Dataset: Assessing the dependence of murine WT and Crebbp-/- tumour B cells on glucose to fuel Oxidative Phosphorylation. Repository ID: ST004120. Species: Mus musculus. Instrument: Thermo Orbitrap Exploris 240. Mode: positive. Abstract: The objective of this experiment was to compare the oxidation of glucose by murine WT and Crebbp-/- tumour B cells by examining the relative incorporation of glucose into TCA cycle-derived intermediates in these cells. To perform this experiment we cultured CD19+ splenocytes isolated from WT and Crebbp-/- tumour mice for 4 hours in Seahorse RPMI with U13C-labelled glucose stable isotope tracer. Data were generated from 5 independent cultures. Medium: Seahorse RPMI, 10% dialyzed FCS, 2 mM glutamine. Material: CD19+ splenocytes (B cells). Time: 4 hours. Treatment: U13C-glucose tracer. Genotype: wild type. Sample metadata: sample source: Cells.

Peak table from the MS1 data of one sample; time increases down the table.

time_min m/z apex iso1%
19.23 293.248 4.7e4 -
19.23 223.096 4.7e4 -
19.23 287.222 4.7e4 -
19.23 109.101 4.5e4 -
19.23 225.221 4.5e4 -
19.23 270.279 4.5e4 -
19.23 325.274 4.4e4 -
19.24 391.284 5.6e5 27
19.24 684.203 4.6e5 65
19.24 316.285 2.6e5 23
19.24 208.170 2.5e5 -
19.24 680.481 2.1e5 49
19.24 370.234 2.0e5 -
19.24 350.327 1.9e5 22
19.24 275.175 1.6e5 -
19.24 342.218 1.4e5 -
19.24 210.185 1.4e5 -
19.24 296.052 1.2e5 -
19.24 286.201 1.2e5 -
19.24 249.127 8.5e4 -
19.24 285.185 8.4e4 -
19.24 329.154 7.9e4 -
19.24 300.290 7.8e4 -
19.24 161.096 7.7e4 -
19.24 289.274 6.4e4 -
19.24 175.133 6.1e4 -
19.24 554.176 6.0e4 -
19.24 482.363 5.8e4 -
19.24 339.326 5.6e4 -
19.24 243.196 5.5e4 -
19.24 433.331 5.5e4 -
19.24 259.169 5.4e4 -
19.24 244.133 4.9e4 -
19.24 212.164 4.9e4 -
19.24 361.212 4.8e4 -
19.24 328.321 4.7e4 -
19.24 441.298 4.6e4 -
19.26 178.159 3.2e5 14
19.26 406.222 2.3e5 26
19.26 312.326 2.3e5 27
